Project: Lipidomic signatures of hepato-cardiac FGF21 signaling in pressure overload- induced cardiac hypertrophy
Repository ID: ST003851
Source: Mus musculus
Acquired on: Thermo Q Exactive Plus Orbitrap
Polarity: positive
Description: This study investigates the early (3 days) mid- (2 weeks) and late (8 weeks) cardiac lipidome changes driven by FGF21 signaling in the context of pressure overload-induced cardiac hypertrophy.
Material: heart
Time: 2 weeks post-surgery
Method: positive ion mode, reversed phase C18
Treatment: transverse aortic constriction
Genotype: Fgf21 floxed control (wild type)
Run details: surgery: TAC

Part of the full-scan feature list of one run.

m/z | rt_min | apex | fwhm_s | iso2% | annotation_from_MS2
976.8310 | 16.18 | 1.1e7 | 8 | 10 |
950.7944 | 16.18 | 7.9e6 | 8 | - |
968.8629 | 16.18 | 5.8e6 | 8 | 90 |
836.7705 | 16.21 | 9.7e6 | 6 | 16 | TG 49:1, C52H98O6 [M+NH4]+
810.7549 | 16.21 | 3.2e6 | 8 | - |
994.8787 | 16.21 | 3.1e6 | 10 | - |
1002.8472 | 16.21 | 2.3e6 | 8 | - | C65H108O6 [M+NH4]+
888.7985 | 16.25 | 5.3e7 | 8 | 19 | TG 53:3, C56H102O6 [M+NH4]+
862.7856 | 16.25 | 2.5e7 | 8 | 18 | TG 51:2, C54H100O6 [M+NH4]+
914.8166 | 16.25 | 2.3e7 | 8 | - |
978.8462 | 16.25 | 8.5e6 | 11 | 24 | C63H112NO6+
940.8320 | 16.28 | 3.2e6 | 8 | - |
858.7919 | 16.28 | 2.8e6 | 8 | - |
1022.9088 | 16.28 | 2.1e6 | 13 | - |
908.8062 | 16.32 | 5.6e6 | 6 | - | C59H106NO5+
876.7968 | 16.35 | 4.3e8 | 6 | 12 | TG 52:2, C55H102O6 [M+NH4]+
850.7848 | 16.35 | 2.4e8 | 6 | 16 |
824.7704 | 16.35 | 4.1e7 | 6 | 14 |
946.8776 | 16.35 | 2.2e7 | 8 | 21 |
918.8472 | 16.35 | 1.9e7 | 8 | - |
920.8621 | 16.35 | 1.4e7 | 6 | 22 |
892.8323 | 16.35 | 1.1e7 | 6 | 25 |
577.5184 | 16.35 | 1.1e7 | 6 | - | C37H69O4+
960.8934 | 16.35 | 1.0e7 | 10 | 24 |
934.8777 | 16.35 | 6.3e6 | 8 | 22 |
603.5342 | 16.35 | 5.7e6 | 6 | - |
551.5028 | 16.35 | 3.9e6 | 6 | - | C35H67O4+
918.8257 | 16.35 | 3.1e6 | 10 | - |
866.8175 | 16.35 | 2.8e6 | 6 | - |
902.8102 | 16.38 | 3.5e8 | 8 | 15 | TG 54:3, C57H104O6 [M+NH4]+
928.8291 | 16.38 | 1.3e8 | 8 | 22 |
928.8097 | 16.38 | 3.3e7 | 10 | - |
972.8935 | 16.38 | 1.7e7 | 8 | - |
944.8626 | 16.38 | 1.5e7 | 8 | 25 |
986.9095 | 16.38 | 8.4e6 | 8 | 23 |
998.9093 | 16.38 | 8.3e6 | 8 | - |
944.8392 | 16.38 | 2.6e6 | 8 | - |
907.7709 | 16.38 | 2.5e6 | 8 | - |
881.7556 | 16.38 | 2.2e6 | 8 | - |
974.8729 | 16.38 | 2.0e6 | 6 | - |
954.8464 | 16.42 | 2.4e7 | 8 | 22 |
970.8787 | 16.42 | 6.4e6 | 10 | 47 |
954.8228 | 16.42 | 4.3e6 | 8 | - |
1012.9249 | 16.42 | 3.6e6 | 10 | 24 |
980.8626 | 16.45 | 4.0e6 | 13 | - |
890.8166 | 16.49 | 1.6e7 | 9 | - | TG 53:2, C56H104O6 [M+NH4]+
864.8019 | 16.49 | 8.9e6 | 9 | - | TG 51:1, C54H102O6 [M+NH4]+
838.7864 | 16.49 | 2.2e6 | 9 | - | TG 49:0, C52H100O6 [M+NH4]+
916.8325 | 16.52 | 1.4e7 | 9 | - | TG 55:3, C58H106O6 [M+NH4]+
942.8481 | 16.52 | 5.3e6 | 9 | - | TG 57:4, C60H108O6 [M+NH4]+
886.8228 | 16.52 | 2.3e6 | 6 | - |
910.8225 | 16.60 | 2.2e6 | 6 | - |
904.8296 | 16.63 | 1.0e8 | 9 | 19 |
878.8162 | 16.63 | 8.3e7 | 9 | 18 |
930.8456 | 16.63 | 5.6e7 | 9 | 23 |
956.8621 | 16.63 | 3.4e7 | 9 | 24 |
852.8017 | 16.63 | 2.0e7 | 9 | - |
946.8789 | 16.63 | 9.6e6 | 9 | - |
974.9088 | 16.63 | 7.8e6 | 9 | 24 |
920.8636 | 16.63 | 7.0e6 | 9 | 27 |
972.8946 | 16.63 | 6.0e6 | 9 | 19 |
988.9253 | 16.63 | 5.6e6 | 9 | 27 | C63H122NO6+
1000.9252 | 16.63 | 4.5e6 | 9 | - |
962.9093 | 16.63 | 4.2e6 | 9 | - |
1014.9410 | 16.63 | 3.7e6 | 9 | 27 |
998.9104 | 16.63 | 3.2e6 | 10 | - |
1026.9410 | 16.63 | 2.4e6 | 10 | - |
894.8484 | 16.63 | 2.2e6 | 9 | - |
982.8784 | 16.67 | 8.3e6 | 8 | - |
918.8484 | 16.77 | 4.6e6 | 8 | - | TG 55:2, C58H108O6 [M+NH4]+
944.8638 | 16.77 | 3.8e6 | 8 | - | TG 57:3, C60H110O6 [M+NH4]+
862.8225 | 16.77 | 3.8e6 | 8 | - |
892.8330 | 16.77 | 3.4e6 | 6 | - | C56H110NO6+
970.8795 | 16.77 | 2.3e6 | 8 | - | TG 59:4, C62H112O6 [M+NH4]+
932.8637 | 16.87 | 1.7e7 | 7 | 23 | TG 56:2, C59H110O6 [M+NH4]+
958.8790 | 16.87 | 1.3e7 | 8 | 28 | TG 58:3, C61H112O6 [M+NH4]+
906.8485 | 16.87 | 1.2e7 | 5 | 20 | TG 54:1, C57H108O6 [M+NH4]+
984.8946 | 16.87 | 1.0e7 | 7 | - | TG 60:4, C63H114O6 [M+NH4]+
974.9110 | 16.87 | 3.8e6 | 8 | - |
1002.9398 | 16.87 | 2.8e6 | 8 | 21 |
1016.9572 | 16.87 | 2.4e6 | 8 | 22 |
948.8957 | 16.87 | 2.4e6 | 5 | - |
1026.9425 | 16.87 | 2.1e6 | 9 | - |
880.8332 | 16.90 | 4.0e6 | 6 | - | TG 52:0, C55H106O6 [M+NH4]+
1000.9265 | 16.90 | 3.0e6 | 8 | - |
1028.9567 | 16.90 | 2.2e6 | 8 | 26 |
960.8956 | 17.10 | 4.6e6 | 6 | 24 |
934.8801 | 17.10 | 2.6e6 | 6 | 21 |
986.9110 | 17.13 | 4.5e6 | 8 | 26 | TG 60:3, C63H116O6 [M+NH4]+
1263.1869 | 17.70 | 8.9e6 | 4 | 48 |
1331.2508 | 17.90 | 3.7e6 | 4 | 56 |
750.5592 | 18.79 | 2.3e6 | 156 | - |
332.3309 | 18.98 | 6.5e7 | 5 | 3 |
360.3620 | 18.98 | 3.0e7 | 5 | 3 |
304.2994 | 18.98 | 4.3e6 | 5 | 2 |
388.3932 | 18.98 | 3.1e6 | 5 | - | C27H50N+
203.2231 | 19.01 | 1.3e7 | 5 | - | Spermine, C10H26N4 [M+H]+
184.1810 | 19.01 | 2.4e6 | 5 | - | C10H22N3+
226.9515 | 19.05 | 2.0e6 | 13 | - |
